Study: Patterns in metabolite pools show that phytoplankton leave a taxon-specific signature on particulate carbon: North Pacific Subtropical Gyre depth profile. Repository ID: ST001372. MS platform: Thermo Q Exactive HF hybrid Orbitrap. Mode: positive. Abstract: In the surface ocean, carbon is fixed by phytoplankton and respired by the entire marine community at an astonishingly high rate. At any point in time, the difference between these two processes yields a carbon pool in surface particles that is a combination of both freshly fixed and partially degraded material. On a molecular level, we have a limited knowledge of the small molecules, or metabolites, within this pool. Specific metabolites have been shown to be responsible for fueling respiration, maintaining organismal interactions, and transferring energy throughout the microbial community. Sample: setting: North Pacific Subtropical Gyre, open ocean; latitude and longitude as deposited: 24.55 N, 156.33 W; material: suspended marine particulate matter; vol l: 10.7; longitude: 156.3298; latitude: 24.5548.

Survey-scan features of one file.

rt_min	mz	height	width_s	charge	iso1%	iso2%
0.04	297.083	7.8e5	4	1	8	-
0.07	123.079	9.0e6	2	1	7	1
0.07	124.087	7.8e6	1	1	6	-
0.07	179.093	6.0e6	1	1	9	-
0.07	161.082	2.6e6	3	1	7	-
0.07	107.061	1.8e6	2	-	-	-
0.07	112.051	1.3e6	2	1	4	-
0.07	137.082	6.5e5	4	-	-	-
0.07	120.056	6.4e5	3	-	-	-
0.10	113.964	3.8e6	26	-	-	-
0.10	118.065	3.6e6	30	-	-	-
0.10	140.082	9.9e5	30	-	-	-
0.10	210.059	6.8e5	6	1	8	-
0.10	126.103	1.3e6	3	-	-	-
0.10	99.056	8.8e5	31	1	4	-
0.20	95.050	4.4e6	30	1	7	-
0.20	126.103	1.4e6	4	-	-	-
0.20	102.092	1.0e6	18	-	-	-
0.20	100.076	9.2e5	25	1	5	-
0.22	103.087	7.3e5	29	1	4	-
0.23	228.069	1.7e6	1	1	10	5
0.24	127.039	7.5e5	1	-	-	-
0.24	111.045	6.5e5	1	-	-	-
0.27	131.082	2.6e6	29	-	-	-
0.29	126.103	1.6e6	22	1	6	-
0.32	127.039	6.5e6	1	-	-	-
0.32	111.045	3.3e6	1	-	-	-
0.32	136.062	2.4e6	1	-	-	-
0.32	109.029	1.5e6	1	-	-	-
0.32	99.045	1.3e6	1	-	-	-
0.32	129.055	1.1e6	1	-	-	-
0.32	141.047	9.2e5	1	-	-	-
0.32	113.060	7.6e5	1	-	-	-
0.32	130.087	7.2e5	1	-	-	-
0.33	101.071	2.1e6	30	-	-	-
0.33	98.072	1.0e6	30	-	-	-
0.33	110.020	9.7e5	25	-	-	-
0.33	154.990	1.8e6	27	1	5	-
0.33	111.092	1.5e6	30	-	-	-
0.37	147.077	6.9e5	29	-	-	-
0.41	163.133	2.0e6	26	1	7	-
0.41	127.039	1.6e6	1	-	-	-
0.41	171.149	9.9e5	34	-	-	-
0.41	114.092	9.8e5	26	-	-	-
0.41	136.062	9.5e5	1	-	-	-
0.41	182.985	7.9e5	27	1	5	-
0.41	111.045	7.0e5	1	-	-	-
0.41	167.013	6.7e5	23	-	-	-
0.48	129.066	6.8e5	30	-	-	-
0.59	265.016	8.8e6	2	1	22	25
0.59	242.000	7.4e6	2	1	22	26
0.59	211.004	4.0e6	2	2	38	-
0.59	146.030	3.7e6	3	1	12	16
0.59	169.046	3.5e6	3	1	12	-
0.59	199.496	3.1e6	2	2	29	-
0.59	260.463	2.1e6	2	2	54	-
0.59	223.989	1.8e6	2	-	-	-
0.59	212.002	1.8e6	2	2	22	-
0.59	323.091	1.5e6	3	-	-	-
0.59	200.495	1.3e6	2	-	-	-
0.59	247.956	1.1e6	2	2	35	-
0.59	218.984	1.1e6	1	-	-	-
0.59	94.546	1.1e6	2	-	-	-
0.59	187.988	9.6e5	2	2	37	-
0.59	339.946	8.6e5	2	-	-	-
0.59	273.462	7.9e5	2	-	-	-
0.59	311.617	7.7e5	2	3	75	-
0.59	388.930	7.0e5	1	2	62	-
0.59	327.963	7.0e5	2	-	-	-
0.59	387.931	6.6e5	1	-	-	-
0.59	191.489	6.3e5	2	-	-	-
0.59	128.020	6.8e7	3	1	3	-
0.59	129.020	8.9e6	3	-	-	-
0.59	259.464	4.3e6	2	2	50	-
0.59	112.007	4.3e6	3	-	-	-
0.59	270.972	4.2e6	3	-	-	-
0.59	111.010	4.1e6	3	-	-	-
0.59	153.039	1.6e6	3	-	-	-
0.59	190.491	1.5e6	2	2	35	-
0.59	198.479	1.1e6	2	-	-	-
0.59	105.004	9.7e5	3	-	-	-
0.59	180.573	9.6e5	3	-	-	-
0.59	218.993	9.0e5	2	-	-	-
0.59	351.454	7.6e5	2	-	-	-
0.60	118.035	4.9e6	3	1	16	19
0.60	288.983	2.3e6	3	1	26	32
0.60	267.453	1.4e6	2	2	52	-
0.60	318.465	9.1e5	2	2	44	-
0.60	291.961	7.8e5	3	-	-	-
0.60	207.485	6.9e5	2	-	-	-
0.60	193.063	6.8e5	3	-	-	-
0.60	268.451	6.6e5	2	-	-	-
0.60	141.051	3.5e7	3	1	4	15
0.60	163.019	2.3e7	3	2	23	-
0.60	192.062	5.8e6	3	1	6	13
0.60	164.018	5.6e6	3	2	11	-
0.60	142.052	4.2e6	3	1	8	-
0.60	165.068	4.1e6	3	1	7	7
0.60	140.003	2.9e6	2	-	-	-
0.60	221.008	2.5e6	3	1	11	12
0.60	179.981	1.9e6	3	-	-	-
0.60	305.959	1.3e6	3	2	55	-
0.60	293.962	1.2e6	3	-	-	-
0.60	306.957	1.1e6	3	2	40	-
0.60	338.930	1.1e6	2	2	47	-
0.60	197.992	1.1e6	3	-	-	-
0.60	185.498	8.5e5	2	2	39	-
0.60	408.920	8.2e5	2	1	45	46
0.60	195.040	7.7e5	2	-	-	-
0.60	102.528	7.5e5	2	-	-	-
0.60	484.374	6.4e5	2	2	79	-
0.60	101.053	6.3e5	2	-	-	-
0.61	123.041	2.7e8	2	1	4	16
0.61	151.035	1.8e8	3	1	0	14
0.61	154.014	6.9e7	2	2	32	-
0.61	124.041	3.6e7	2	1	5	4
0.61	164.067	3.5e7	2	1	6	15
0.61	110.009	3.5e7	3	1	3	-
0.61	100.025	3.4e7	3	1	2	22
0.61	155.012	2.2e7	2	1	4	-
0.61	152.036	2.2e7	3	-	-	-
0.61	142.506	2.2e7	2	1	2	-
0.61	174.527	2.1e7	2	2	24	-
0.61	202.997	1.9e7	2	1	3	14
0.61	94.046	1.9e7	2	-	-	-
0.61	97.992	1.6e7	2	-	-	-
0.61	150.494	1.6e7	2	-	-	-
0.61	102.034	1.4e7	2	-	-	-
0.61	180.073	1.3e7	3	2	13	-
0.61	151.511	1.2e7	2	2	19	-
0.61	125.987	1.1e7	2	-	-	-
0.61	130.017	1.0e7	3	-	-	-
0.61	167.013	9.5e6	2	1	6	-
0.61	152.039	9.1e6	3	-	-	-
0.61	236.985	8.7e6	2	2	30	-
0.61	262.050	6.7e6	3	1	6	15
0.61	139.018	6.5e6	2	-	-	-
0.61	168.565	6.4e6	3	2	10	-
0.61	175.526	6.2e6	2	-	-	-
0.61	143.504	5.6e6	2	-	-	-
0.61	138.986	5.1e6	2	-	-	-
0.61	101.026	5.0e6	2	-	-	-
0.61	95.044	4.7e6	2	-	-	-
0.61	143.006	4.6e6	2	-	-	-
0.61	130.998	4.4e6	2	-	-	-
0.61	133.500	4.4e6	2	-	-	-
0.61	244.024	4.4e6	3	-	-	-
0.61	296.953	3.9e6	2	2	55	-
0.61	90.527	3.7e6	2	-	-	-
0.61	304.942	3.6e6	2	2	55	-
0.61	224.460	3.5e6	2	2	30	-
0.61	225.477	3.4e6	2	2	39	-
0.61	152.510	3.2e6	2	2	13	-
0.61	222.987	3.1e6	2	2	33	-
0.61	237.983	3.0e6	2	2	27	-
0.61	143.997	3.0e6	2	-	-	-
0.61	316.978	2.8e6	3	1	22	28
0.61	94.546	2.7e6	3	-	-	-
0.61	234.495	2.4e6	2	2	34	-
0.61	162.503	2.4e6	2	2	15	-
0.61	305.940	2.0e6	2	2	34	-
0.61	155.513	2.0e6	2	-	-	-
0.61	188.062	1.9e6	2	-	-	-
0.61	294.464	1.9e6	2	2	57	-
0.61	297.952	1.9e6	2	2	47	-
0.61	286.950	1.9e6	2	-	-	-
0.61	203.998	1.8e6	3	-	-	-
0.61	94.547	1.8e6	2	-	-	-
0.61	159.560	1.7e6	2	-	-	-
0.61	127.479	1.7e6	2	-	-	-
0.61	129.981	1.7e6	2	-	-	-
0.61	285.445	1.6e6	2	2	53	-
0.61	181.072	1.6e6	3	-	-	-
0.61	239.034	1.6e6	3	-	-	-
0.61	302.452	1.5e6	2	2	47	-
0.61	216.471	1.4e6	2	2	35	-
0.61	293.434	1.3e6	2	2	50	-
0.61	223.986	1.3e6	2	2	33	-
0.61	210.463	1.2e6	2	-	-	-
0.61	295.462	1.2e6	2	-	-	-
0.61	325.455	1.2e6	2	2	52	-
0.61	225.459	1.2e6	2	-	-	-
0.61	131.997	1.1e6	2	-	-	-
0.61	134.499	1.1e6	2	-	-	-
0.61	272.970	1.1e6	2	-	-	-
0.61	317.467	1.1e6	2	-	-	-
0.61	284.429	1.1e6	2	2	40	-
0.61	134.001	1.1e6	2	-	-	-
0.61	102.536	1.0e6	2	-	-	-
0.61	116.002	1.0e6	2	-	-	-
0.61	136.484	1.0e6	2	-	-	-
0.61	242.977	9.9e5	2	-	-	-
0.61	156.011	9.8e5	2	-	-	-
0.61	331.938	9.5e5	2	3	83	-
0.61	131.498	9.5e5	2	-	-	-
0.61	436.915	9.4e5	3	1	36	43
0.61	202.474	9.1e5	2	-	-	-
0.61	271.973	9.1e5	2	-	-	-
0.61	140.503	9.0e5	2	-	-	-
0.61	278.961	9.0e5	2	2	45	-
